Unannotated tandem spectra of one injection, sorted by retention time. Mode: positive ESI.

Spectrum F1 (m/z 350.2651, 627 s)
137.1010 <58>
155.1017 <54>
194.1105 <100>
222.1069 <29>
236.1213 <51>
247.0746 <42>
248.1211 <30>
290.1698 <32>
299.7837 <36>
304.2601 <38>

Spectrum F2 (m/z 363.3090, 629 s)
147.1116 <13>
176.1400 <16>
244.1517 <13>
280.1508 <17>
283.2573 <12>
318.2389 <59>
320.2538 <100>
321.2580 <21>
361.1879 <18>
361.2287 <11>

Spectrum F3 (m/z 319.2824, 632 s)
133.0947 <20>
133.9242 <33>
135.9213 <20>
215.8621 <23>
219.1713 <41>
233.8511 <22>
237.8454 <24>
255.2289 <100>
256.2298 <35>
298.2716 <41>

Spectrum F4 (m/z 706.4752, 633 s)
133.0801 <56>
177.1077 <46>
205.1027 <32>
221.1342 <16>
247.2028 <49>
291.2292 <100>
292.2333 <21>
366.2597 <23>
563.5408 <22>
706.4751 <17>

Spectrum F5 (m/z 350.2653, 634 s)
137.1008 <97>
170.0050 <57>
172.1275 <70>
194.1110 <100>
206.1103 <57>
210.1069 <60>
222.1070 <67>
248.1232 <83>
299.7843 <79>
304.2598 <69>

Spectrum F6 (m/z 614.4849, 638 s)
133.0802 <90>
165.0865 <13>
177.1073 <92>
221.1342 <21>
247.2024 <40>
291.2293 <70>
318.2386 <100>
319.2417 <17>
371.2267 <12>
415.2533 <38>

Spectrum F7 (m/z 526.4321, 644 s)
133.0802 <100>
165.0856 <21>
177.1074 <83>
221.1341 <13>
239.1456 <17>
247.2026 <32>
283.1726 <25>
291.2292 <39>
327.1996 <78>
359.2053 <19>

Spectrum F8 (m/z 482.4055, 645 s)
133.0803 <86>
177.1073 <66>
195.1181 <24>
207.0279 <12>
223.0596 <27>
239.1451 <33>
281.0491 <26>
283.1725 <100>
284.1758 <13>
480.5144 <99>

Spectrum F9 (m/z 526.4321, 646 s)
133.0803 <100>
165.0861 <18>
177.1075 <65>
221.1346 <12>
239.1453 <18>
247.2023 <30>
283.1721 <21>
291.2294 <47>
327.1997 <69>
359.2050 <13>

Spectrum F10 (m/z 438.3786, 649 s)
133.0804 <100>
134.0835 <9>
151.0912 <14>
154.1175 <11>
169.9998 <5>
177.1077 <31>
195.1183 <31>
239.1456 <89>
240.1488 <13>
352.6770 <6>

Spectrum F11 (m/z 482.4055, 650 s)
133.0802 <35>
165.0863 <10>
177.1071 <29>
195.1183 <8>
239.1454 <10>
247.2029 <12>
283.1727 <31>
291.2293 <9>
315.1787 <12>
480.5144 <100>

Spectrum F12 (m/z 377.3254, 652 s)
133.0801 <55>
137.1010 <49>
184.0197 <21>
190.0812 <81>
190.1539 <21>
195.1177 <79>
255.2292 <27>
284.2639 <36>
332.2175 <100>
340.3560 <22>

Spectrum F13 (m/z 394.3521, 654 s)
133.0805 <69>
149.0180 <31>
151.0908 <19>
158.1485 <83>
170.0048 <21>
177.1079 <28>
195.1176 <100>
238.0495 <18>
256.2597 <18>
379.3119 <25>

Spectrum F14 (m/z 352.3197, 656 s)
119.0799 <40>
121.0965 <47>
135.1111 <62>
149.1271 <43>
151.0918 <57>
161.1274 <40>
172.1104 <42>
204.0830 <100>
236.1231 <51>
254.8654 <45>

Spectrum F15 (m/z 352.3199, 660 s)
121.0949 <73>
137.1019 <56>
149.1265 <56>
167.1383 <49>
194.1098 <90>
236.1214 <100>
248.1208 <53>
254.8663 <83>
299.7836 <54>
304.1861 <51>

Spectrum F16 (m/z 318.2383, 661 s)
133.9242 <22>
135.9202 <25>
137.0899 <23>
147.1120 <26>
155.1024 <19>
158.0049 <27>
219.1705 <43>
255.2282 <100>
256.2611 <47>
318.2390 <47>

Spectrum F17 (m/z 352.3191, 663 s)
121.0956 <39>
137.1020 <100>
163.1422 <47>
194.1103 <50>
236.1211 <85>
254.8648 <45>
256.2612 <39>
299.7827 <50>
349.1826 <75>
350.2284 <37>

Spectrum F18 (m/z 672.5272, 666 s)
133.0802 <78>
177.1074 <100>
221.1337 <22>
245.2224 <20>
280.2626 <22>
302.2434 <68>
318.2380 <43>
334.2329 <24>
366.2605 <21>
459.2805 <44>

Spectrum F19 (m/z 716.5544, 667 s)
133.0799 <87>
177.1073 <92>
221.1339 <29>
265.1621 <22>
310.1571 <100>
311.1632 <39>
313.2720 <78>
314.2762 <18>
318.2379 <39>
503.3077 <38>

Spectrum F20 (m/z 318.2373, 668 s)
135.1114 <11>
135.9198 <12>
149.1271 <17>
155.0997 <11>
161.1276 <12>
219.1700 <15>
255.2290 <82>
256.2607 <100>
257.2634 <15>
318.2397 <40>

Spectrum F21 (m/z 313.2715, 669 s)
135.1106 <7>
149.0910 <6>
165.1229 <5>
169.1174 <5>
179.1382 <5>
247.2017 <19>
248.2058 <5>
255.2285 <14>
256.2605 <100>
257.2638 <18>

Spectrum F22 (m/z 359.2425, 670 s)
241.0179 <26>
256.2608 <100>
279.2295 <24>
293.2092 <22>
316.2233 <29>
318.2382 <81>
321.3140 <20>
338.3401 <44>
355.2809 <34>
356.2841 <24>

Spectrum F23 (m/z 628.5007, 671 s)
133.0803 <39>
177.1072 <39>
195.1333 <12>
221.1344 <9>
280.2612 <8>
318.2384 <100>
319.2425 <17>
334.2330 <16>
336.2486 <13>
415.2536 <20>

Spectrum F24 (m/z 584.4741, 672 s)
133.0802 <100>
177.1072 <94>
221.1343 <17>
239.1449 <10>
256.2610 <13>
283.1730 <15>
290.2067 <13>
318.2384 <22>
327.1996 <19>
371.2263 <71>

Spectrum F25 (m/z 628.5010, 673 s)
133.0800 <21>
177.1073 <23>
195.1334 <21>
279.2293 <8>
280.2613 <7>
318.2383 <100>
319.2415 <14>
334.2336 <16>
336.2493 <14>
415.2532 <12>

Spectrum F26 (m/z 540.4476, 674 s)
133.0803 <99>
177.1076 <78>
221.1337 <14>
239.1459 <22>
256.2602 <100>
257.2640 <22>
282.2767 <55>
283.1728 <28>
327.1992 <94>
328.2024 <15>

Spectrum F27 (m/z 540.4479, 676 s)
133.0803 <100>
177.1072 <72>
221.1342 <13>
239.1463 <17>
256.2606 <70>
257.2640 <15>
282.2769 <44>
283.1729 <24>
327.1997 <67>
328.2036 <11>

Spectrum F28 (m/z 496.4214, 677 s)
133.0803 <80>
177.1074 <65>
195.1184 <17>
239.1458 <21>
245.2237 <9>
283.1727 <100>
284.1767 <10>
313.2723 <12>
405.2135 <10>
494.5308 <96>

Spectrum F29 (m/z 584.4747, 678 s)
133.0802 <45>
177.1072 <41>
256.2605 <100>
257.2628 <13>
282.2769 <12>
288.2516 <16>
304.2582 <14>
313.2724 <24>
327.1993 <10>
371.2275 <28>

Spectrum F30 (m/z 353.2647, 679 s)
137.1015 <38>
170.9901 <38>
194.1110 <100>
222.1053 <48>
236.1224 <67>
248.1224 <83>
293.2082 <43>
310.1686 <38>
328.1784 <42>
350.2305 <58>

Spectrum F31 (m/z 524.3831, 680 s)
177.1075 <17>
242.2444 <16>
270.2765 <19>
280.2606 <11>
282.2771 <24>
283.1725 <13>
283.2603 <21>
327.1996 <100>
328.2031 <12>
506.5303 <18>

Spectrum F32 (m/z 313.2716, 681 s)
121.0956 <27>
133.0955 <26>
135.1108 <26>
147.1120 <26>
149.0907 <26>
165.1226 <32>
179.1379 <34>
247.2021 <100>
255.2287 <75>
256.2617 <27>

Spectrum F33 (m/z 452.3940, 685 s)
133.0801 <93>
155.1015 <77>
172.1284 <53>
184.0222 <24>
212.2327 <64>
239.1453 <100>
256.2610 <25>
268.2977 <34>
339.2047 <36>
450.4668 <63>

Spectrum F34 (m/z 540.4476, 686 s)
133.0801 <22>
177.1073 <24>
247.2388 <8>
256.2604 <100>
257.2635 <20>
265.2500 <7>
280.2608 <6>
282.2766 <41>
283.2608 <23>
327.1989 <14>

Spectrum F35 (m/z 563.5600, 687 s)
149.1272 <4>
163.1431 <3>
247.2386 <25>
248.2419 <5>
265.2498 <27>
266.2535 <6>
266.2817 <3>
282.2766 <100>
283.2800 <19>
284.2904 <6>

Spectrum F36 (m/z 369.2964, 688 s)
137.1009 <15>
256.2609 <23>
268.2615 <14>
283.2609 <67>
311.2924 <38>
320.2542 <68>
321.2563 <22>
324.3239 <100>
325.3271 <31>
369.2964 <60>

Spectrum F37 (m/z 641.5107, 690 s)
155.1014 <33>
170.1128 <35>
220.1270 <31>
245.2227 <50>
263.2342 <67>
279.2297 <26>
280.2606 <81>
283.2604 <33>
311.2921 <23>
318.2387 <100>

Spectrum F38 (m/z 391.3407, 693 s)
133.0797 <39>
149.0180 <56>
156.1330 <56>
158.1486 <100>
195.1181 <70>
227.1984 <24>
302.2429 <27>
348.2122 <28>
388.3913 <48>
389.2500 <35>

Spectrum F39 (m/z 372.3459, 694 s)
283.2602 <22>
311.2922 <18>
324.3239 <24>
325.3273 <6>
354.3349 <7>
368.3876 <7>
368.4236 <31>
369.2967 <100>
369.4271 <22>
370.2996 <21>

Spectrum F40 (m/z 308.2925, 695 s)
133.0964 <4>
155.1009 <4>
163.1064 <5>
165.1228 <4>
179.1376 <6>
247.2024 <23>
268.2607 <4>
270.2765 <100>
271.2805 <18>
275.1965 <5>

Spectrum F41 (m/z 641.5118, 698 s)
155.1015 <29>
170.1126 <40>
172.1281 <21>
220.1268 <24>
245.2231 <52>
263.2341 <82>
280.2607 <83>
283.2618 <27>
311.2924 <21>
318.2386 <100>

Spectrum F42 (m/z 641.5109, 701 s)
155.1015 <22>
170.1125 <18>
220.1269 <26>
245.2234 <48>
263.2341 <67>
279.2299 <18>
280.2612 <61>
283.2608 <37>
311.2921 <25>
318.2387 <100>

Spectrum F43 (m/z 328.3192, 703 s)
215.8852 <75>
217.8814 <26>
220.8647 <31>
230.8620 <19>
233.8963 <24>
243.8805 <18>
284.2926 <32>
310.3085 <100>
311.2926 <55>
326.3763 <86>

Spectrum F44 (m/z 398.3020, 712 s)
142.1172 <20>
156.1330 <83>
158.1488 <100>
170.9897 <24>
256.2606 <28>
283.2603 <54>
311.2925 <91>
379.3141 <21>
396.3823 <29>
396.4189 <100>

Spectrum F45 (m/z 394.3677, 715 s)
133.0800 <7>
156.1332 <100>
157.1367 <14>
158.1487 <64>
159.1524 <10>
195.1180 <11>
204.0833 <8>
256.2609 <28>
284.2921 <17>
379.3151 <10>

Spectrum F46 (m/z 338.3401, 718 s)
121.0958 <35>
135.1115 <68>
145.0959 <33>
149.1268 <34>
159.1113 <32>
177.1590 <35>
220.1264 <100>
240.2278 <38>
278.2451 <35>
336.2486 <51>

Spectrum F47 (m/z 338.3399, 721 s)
121.0954 <34>
135.1118 <28>
206.1106 <32>
220.1268 <100>
240.2293 <25>
261.2180 <24>
278.2462 <25>
280.2616 <23>
295.2712 <28>
336.2484 <27>

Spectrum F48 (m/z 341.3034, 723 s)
121.0959 <77>
133.0951 <55>
135.1113 <84>
147.1108 <58>
149.1273 <61>
155.1019 <58>
163.1426 <86>
240.2291 <78>
283.2601 <100>
284.2924 <100>

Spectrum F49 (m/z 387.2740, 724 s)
282.2770 <7>
303.3025 <21>
321.3137 <34>
322.3175 <9>
338.3402 <98>
339.3435 <29>
383.3120 <9>
383.3701 <7>
384.3167 <6>
385.2916 <100>

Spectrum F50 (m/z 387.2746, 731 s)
241.0186 <36>
321.3135 <22>
338.3404 <68>
339.3434 <18>
341.1971 <16>
341.3036 <59>
342.3072 <15>
383.3705 <71>
384.3746 <24>
385.2917 <100>

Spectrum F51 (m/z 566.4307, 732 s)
254.1418 <34>
267.2655 <47>
282.2764 <30>
283.2609 <100>
311.2923 <97>
341.3034 <56>
371.2264 <31>
387.2744 <75>
388.2732 <31>
507.2836 <46>

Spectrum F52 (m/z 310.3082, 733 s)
121.0961 <65>
135.1113 <77>
139.1062 <23>
149.1270 <56>
163.1430 <41>
247.2025 <73>
268.2978 <100>
270.2763 <46>
292.2976 <23>
310.3081 <26>

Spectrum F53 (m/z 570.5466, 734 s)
283.2609 <100>
284.2642 <21>
284.2920 <4>
311.2925 <97>
312.2960 <19>
570.5475 <16>

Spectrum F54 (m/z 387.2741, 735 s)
241.0184 <6>
282.2770 <6>
284.2928 <4>
303.3024 <7>
321.3135 <9>
338.3403 <27>
339.3439 <10>
341.3034 <8>
383.3702 <9>
385.2918 <100>

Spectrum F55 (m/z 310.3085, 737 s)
121.0958 <40>
135.1111 <49>
149.1266 <45>
179.1384 <32>
247.2028 <100>
256.2613 <28>
268.2971 <69>
270.2769 <79>
293.2097 <26>
310.3081 <26>

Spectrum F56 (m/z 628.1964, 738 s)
223.0598 <40>
266.9967 <22>
281.0489 <26>
299.0595 <11>
318.2383 <11>
341.0163 <19>
355.0687 <100>
356.0695 <30>
357.0665 <21>
371.1001 <11>

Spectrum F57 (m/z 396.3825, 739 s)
156.1331 <40>
157.1362 <4>
158.1487 <100>
159.1519 <9>
256.2606 <54>
257.2643 <10>
311.2922 <6>
393.2085 <4>
396.3834 <27>

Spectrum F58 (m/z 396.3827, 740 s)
156.1332 <31>
157.1366 <3>
158.1489 <100>
159.1522 <9>
256.2607 <63>
257.2639 <10>
311.2926 <4>
396.3832 <30>

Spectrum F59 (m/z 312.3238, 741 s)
135.1110 <20>
149.0906 <13>
149.1272 <15>
179.1382 <13>
247.2023 <47>
255.2280 <15>
256.2606 <18>
268.2973 <25>
270.2764 <29>
312.3238 <100>

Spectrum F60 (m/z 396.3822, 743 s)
156.1331 <6>
158.1488 <100>
159.1521 <10>
256.2607 <36>
257.2640 <6>
396.3833 <29>

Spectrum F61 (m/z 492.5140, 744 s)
239.2335 <5>
242.2448 <3>
242.2806 <6>
254.2811 <74>
255.2845 <13>
256.2602 <8>
268.2973 <36>
269.3007 <7>
478.4992 <4>
492.5145 <100>

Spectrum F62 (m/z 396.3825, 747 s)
156.1332 <7>
158.1488 <100>
159.1521 <9>
256.2606 <39>
257.2640 <7>
396.3832 <30>

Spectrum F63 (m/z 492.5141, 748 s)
225.2175 <3>
239.2334 <5>
242.2806 <5>
254.2813 <77>
255.2847 <14>
256.2603 <7>
268.2974 <35>
269.3005 <7>
478.4991 <4>
492.5148 <100>

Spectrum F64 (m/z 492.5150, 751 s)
239.2331 <5>
242.2444 <3>
242.2810 <3>
254.2813 <76>
255.2846 <14>
256.2607 <8>
268.2976 <34>
269.3012 <6>
478.4990 <3>
492.5148 <100>

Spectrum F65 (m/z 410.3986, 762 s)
156.1332 <19>
170.1484 <3>
172.1645 <100>
173.1678 <12>
174.1440 <12>
256.2608 <6>
366.3716 <4>
410.3995 <16>

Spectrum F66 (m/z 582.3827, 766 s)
122.0910 <50>
124.0812 <77>
133.0805 <28>
177.1072 <22>
347.1749 <18>
371.2271 <23>
474.3134 <56>
530.3768 <23>
579.3519 <100>
580.3546 <48>

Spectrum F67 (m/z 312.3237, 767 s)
121.0952 <6>
135.1109 <8>
149.0900 <5>
179.1378 <7>
247.2020 <25>
255.2295 <9>
256.2599 <5>
270.2749 <11>
310.3088 <5>
312.3242 <100>

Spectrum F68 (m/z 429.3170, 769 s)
170.0059 <2>
170.1492 <2>
257.2650 <1>
311.2924 <3>
425.4551 <14>
426.4579 <4>
427.2677 <3>
427.3033 <8>
427.3399 <3>
429.3187 <100>

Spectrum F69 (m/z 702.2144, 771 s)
177.1077 <13>
223.0601 <28>
281.0491 <26>
291.2289 <13>
341.0168 <37>
355.0688 <100>
356.0692 <33>
357.0670 <16>
359.0273 <13>
429.0884 <16>

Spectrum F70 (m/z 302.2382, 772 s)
212.2330 <100>
213.2362 <13>
255.1543 <10>
282.2776 <10>
298.3081 <80>
298.3427 <8>
299.1409 <9>
299.1801 <16>
299.2183 <8>
299.3116 <59>

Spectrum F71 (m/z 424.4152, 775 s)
186.1806 <100>
187.1842 <12>
256.2603 <11>
341.2649 <5>
424.4147 <14>

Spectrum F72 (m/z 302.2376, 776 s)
212.2332 <100>
213.2367 <25>
264.0282 <10>
282.2769 <12>
298.3082 <37>
299.1456 <9>
299.1804 <19>
299.2157 <11>
299.3115 <22>
300.2876 <13>

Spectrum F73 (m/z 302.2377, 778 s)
212.2330 <100>
254.2453 <9>
264.0275 <10>
282.2764 <13>
298.3080 <48>
298.3440 <9>
299.1440 <17>
299.1791 <14>
299.3118 <17>
299.3482 <8>

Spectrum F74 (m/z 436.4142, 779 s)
133.0803 <21>
170.0066 <10>
178.9962 <11>
195.1168 <20>
198.1803 <100>
199.1845 <14>
200.1969 <34>
239.1443 <23>
352.1768 <16>
433.2546 <13>

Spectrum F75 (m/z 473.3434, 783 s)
238.2486 <5>
240.2652 <17>
256.2602 <3>
268.2975 <6>
270.2399 <3>
347.1756 <2>
471.2929 <3>
471.3294 <12>
471.3653 <4>
473.3451 <100>

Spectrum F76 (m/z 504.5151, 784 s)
239.2333 <7>
256.2605 <8>
266.2815 <16>
267.2849 <3>
268.2970 <100>
269.3006 <18>
504.5146 <5>

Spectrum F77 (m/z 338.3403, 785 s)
121.0956 <92>
128.1015 <36>
135.1111 <97>
149.1276 <100>
153.1218 <64>
163.1427 <69>
220.1267 <63>
296.3299 <95>
336.2486 <45>
338.3402 <47>

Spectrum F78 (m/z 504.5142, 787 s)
239.2334 <8>
256.2604 <10>
266.2815 <35>
267.2849 <7>
268.2970 <100>
269.3006 <18>
504.5146 <10>

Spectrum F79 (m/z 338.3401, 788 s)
121.0955 <43>
135.1111 <47>
149.1270 <44>
153.1218 <58>
169.1175 <34>
220.1262 <100>
261.2175 <44>
296.3293 <50>
336.2490 <51>
338.3408 <41>

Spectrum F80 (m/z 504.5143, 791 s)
239.2334 <9>
256.2606 <11>
264.2660 <3>
266.2816 <43>
267.2850 <8>
268.2971 <100>
269.3007 <18>
504.5147 <12>

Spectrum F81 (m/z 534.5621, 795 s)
239.2332 <4>
256.2607 <4>
268.2976 <5>
296.3290 <59>
297.3321 <12>
363.7894 <5>
408.7870 <5>
531.3878 <39>
532.3911 <14>
534.5621 <100>

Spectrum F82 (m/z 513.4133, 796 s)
133.0800 <10>
177.1069 <7>
268.2968 <6>
269.3016 <12>
270.3046 <11>
283.1726 <6>
509.5446 <39>
510.5487 <14>
511.3991 <7>
513.4134 <100>

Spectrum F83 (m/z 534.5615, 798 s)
239.2332 <5>
256.2600 <4>
268.2970 <7>
296.3288 <61>
297.3323 <12>
363.7886 <4>
408.7869 <3>
531.3879 <34>
532.3912 <11>
534.5616 <100>

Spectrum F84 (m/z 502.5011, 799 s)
239.2334 <9>
256.2605 <10>
264.2660 <6>
266.2815 <32>
267.2848 <6>
268.2971 <100>
269.3004 <10>

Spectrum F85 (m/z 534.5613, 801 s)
239.2328 <4>
256.2603 <5>
268.2975 <7>
296.3289 <61>
297.3319 <14>
363.7886 <4>
408.7874 <4>
531.3869 <32>
532.3910 <11>
534.5615 <100>

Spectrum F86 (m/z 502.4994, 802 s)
239.2333 <9>
256.2604 <10>
264.2658 <7>
266.2815 <37>
267.2848 <6>
268.2971 <100>
269.3005 <10>

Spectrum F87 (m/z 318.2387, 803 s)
170.0061 <37>
171.0127 <30>
173.0063 <27>
183.9976 <38>
212.0535 <31>
219.1705 <27>
226.0692 <28>
255.2301 <78>
315.1757 <88>
318.2383 <100>

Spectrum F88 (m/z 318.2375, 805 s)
158.0054 <32>
170.0060 <35>
174.0010 <32>
183.9974 <35>
212.0549 <46>
255.2299 <85>
283.1401 <39>
315.1768 <100>
316.1790 <31>
318.2381 <79>

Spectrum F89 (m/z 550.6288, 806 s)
268.2972 <37>
269.3006 <6>
506.5303 <100>
507.5336 <37>
508.5377 <5>
550.6296 <69>

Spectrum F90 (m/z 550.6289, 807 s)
268.2973 <37>
269.3006 <6>
506.5301 <100>
507.5338 <36>
508.5371 <7>
547.3795 <4>
550.6293 <78>

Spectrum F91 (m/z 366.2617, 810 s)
176.1385 <13>
194.1107 <21>
256.2612 <67>
280.1490 <12>
318.2388 <25>
320.2545 <79>
321.2569 <16>
324.3241 <100>
325.3287 <13>
364.2429 <22>

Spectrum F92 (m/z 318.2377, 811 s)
155.9897 <36>
170.0064 <27>
184.0226 <22>
185.0302 <29>
198.0388 <22>
212.0531 <26>
224.0537 <26>
255.2283 <55>
315.1758 <100>
318.2386 <59>

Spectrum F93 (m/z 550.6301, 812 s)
133.0802 <2>
268.2975 <15>
269.3004 <3>
504.5131 <2>
506.5305 <36>
507.5332 <15>
508.5366 <3>
546.4069 <2>
547.3761 <4>
550.6296 <100>

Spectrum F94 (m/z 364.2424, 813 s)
244.1549 <24>
256.2601 <13>
280.1503 <18>
284.2934 <22>
318.2389 <57>
319.2415 <17>
320.2540 <100>
324.3245 <36>
361.1454 <61>
364.2441 <19>

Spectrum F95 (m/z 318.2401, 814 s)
155.9898 <52>
183.9961 <41>
185.0305 <42>
198.0382 <45>
212.0528 <39>
255.2293 <72>
297.1566 <46>
315.1765 <100>
316.2083 <66>
318.2388 <91>

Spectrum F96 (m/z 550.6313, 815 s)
133.0802 <2>
266.2820 <3>
268.2973 <9>
504.5148 <3>
506.5305 <27>
507.5335 <8>
533.4891 <2>
546.4055 <2>
547.3806 <7>
550.6297 <100>

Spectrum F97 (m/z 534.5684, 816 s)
239.2338 <4>
256.2608 <3>
268.2973 <12>
296.3289 <50>
297.3326 <8>
363.7881 <6>
408.7878 <4>
531.3878 <55>
532.3911 <20>
534.5619 <100>

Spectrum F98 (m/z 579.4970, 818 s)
122.0900 <3>
133.0811 <4>
185.1491 <4>
284.2650 <4>
371.2256 <4>
575.4140 <66>
576.4183 <39>
577.3763 <11>
577.4167 <9>
579.4972 <100>

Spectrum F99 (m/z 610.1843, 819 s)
221.0804 <43>
266.9960 <28>
281.0489 <31>
318.2386 <81>
355.0679 <100>
356.0686 <32>
357.0667 <25>
400.9848 <15>
606.4272 <33>
607.5262 <16>

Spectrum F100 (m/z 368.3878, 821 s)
176.1384 <2>
200.1958 <2>
244.1536 <1>
256.2604 <34>
257.2638 <6>
283.2605 <6>
320.2539 <7>
324.3245 <9>
325.3267 <3>
368.3876 <100>

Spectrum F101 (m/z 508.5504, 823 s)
239.2332 <8>
256.2605 <9>
266.2816 <13>
267.2849 <5>
268.2971 <100>
269.3005 <19>
505.5182 <3>
506.5302 <99>
508.5439 <25>

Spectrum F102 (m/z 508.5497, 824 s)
239.2334 <7>
256.2603 <9>
266.2815 <12>
267.2849 <5>
268.2972 <100>
269.3005 <21>
505.5182 <3>
506.5302 <99>
508.5440 <27>

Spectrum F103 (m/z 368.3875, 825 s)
194.1106 <5>
244.1537 <7>
256.2608 <31>
257.2625 <4>
283.2609 <17>
320.2538 <20>
321.2579 <5>
324.3245 <30>
325.3281 <8>
368.3875 <100>

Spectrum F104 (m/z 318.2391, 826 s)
155.9891 <30>
170.0063 <34>
185.0294 <37>
199.0456 <33>
240.0854 <32>
255.2292 <59>
283.1416 <36>
315.1747 <53>
316.2104 <30>
318.2378 <100>

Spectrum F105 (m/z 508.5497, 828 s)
239.2333 <7>
256.2605 <9>
266.2816 <14>
267.2848 <6>
268.2971 <100>
269.3007 <20>
505.5182 <4>
506.5302 <98>
508.5448 <40>

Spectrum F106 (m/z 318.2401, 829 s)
158.0053 <32>
170.0047 <22>
183.9975 <24>
212.0539 <27>
255.2294 <56>
302.0695 <31>
315.1760 <61>
316.1791 <18>
316.2091 <19>
318.2399 <100>

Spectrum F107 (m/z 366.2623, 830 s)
194.1103 <16>
244.1538 <18>
256.2606 <38>
318.2385 <40>
320.2536 <100>
321.2573 <32>
324.3245 <95>
325.3267 <16>
364.2444 <14>
366.2605 <13>

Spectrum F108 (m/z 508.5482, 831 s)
239.2333 <7>
256.2606 <10>
266.2816 <15>
267.2848 <7>
268.2972 <99>
269.3007 <21>
504.5147 <4>
505.5184 <4>
506.5302 <100>
508.5451 <60>

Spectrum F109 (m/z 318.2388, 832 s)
183.9971 <16>
210.0511 <16>
219.1707 <33>
255.1104 <16>
255.2288 <78>
302.0688 <27>
314.2823 <17>
315.1754 <51>
316.1816 <20>
318.2385 <100>

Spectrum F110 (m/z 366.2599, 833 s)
176.1391 <14>
194.1105 <16>
244.1533 <22>
256.2603 <37>
280.1499 <15>
318.2379 <45>
320.2543 <100>
321.2577 <24>
324.3237 <76>
364.2441 <16>

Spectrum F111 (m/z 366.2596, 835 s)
176.1388 <17>
194.1108 <14>
244.1539 <14>
256.2603 <19>
318.2379 <26>
320.2542 <100>
321.2581 <24>
324.3245 <53>
325.3274 <16>
364.2445 <14>

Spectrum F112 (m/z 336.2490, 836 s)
178.1543 <19>
194.1113 <12>
206.1107 <25>
220.1275 <100>
240.2652 <33>
241.2699 <27>
280.2622 <12>
333.1889 <13>
334.2341 <45>
336.2484 <57>

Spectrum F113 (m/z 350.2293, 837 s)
194.1110 <32>
220.1255 <37>
222.1065 <31>
236.1220 <100>
248.1222 <93>
262.1387 <31>
276.1547 <44>
304.1872 <34>
347.3303 <45>
350.2296 <71>

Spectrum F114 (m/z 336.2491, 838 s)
178.1535 <12>
206.1112 <22>
212.1395 <13>
215.0310 <12>
220.1268 <100>
240.2641 <28>
280.2615 <16>
333.1863 <12>
334.2337 <27>
336.2497 <30>

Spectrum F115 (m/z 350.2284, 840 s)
194.1108 <75>
218.0725 <47>
234.1061 <36>
236.1221 <77>
248.1222 <48>
251.0318 <48>
307.3082 <47>
347.1635 <51>
347.3287 <59>
350.2295 <100>

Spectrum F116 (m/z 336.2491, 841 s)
206.1115 <31>
212.1392 <16>
215.0308 <18>
220.1270 <100>
240.2652 <41>
241.2685 <21>
280.2600 <14>
332.3293 <16>
334.2318 <25>
336.2495 <33>

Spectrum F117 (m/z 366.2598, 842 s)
176.1385 <22>
194.1111 <10>
226.9471 <12>
232.0879 <33>
244.1541 <21>
280.1491 <13>
318.2380 <16>
320.2533 <69>
324.3241 <100>
325.3275 <21>

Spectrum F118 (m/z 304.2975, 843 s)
212.2329 <100>
213.2364 <17>
304.2979 <21>

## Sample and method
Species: Aspergillus fumigatus
Instrument: impact II
Study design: Aspergillus fumigatus CBS144.89 was grown in three different media (AF6, YPD and EG:JM). The design compares metabolite profiles across media.
Sample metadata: strain: CBS144.89; medium: EG:JM
Dataset: Aspergillus fumigatus CBS144.89 in different media
Tags: Aspergillus fumigatus, Aspergillus, Aspergillus nidulans FGSC A4
Repository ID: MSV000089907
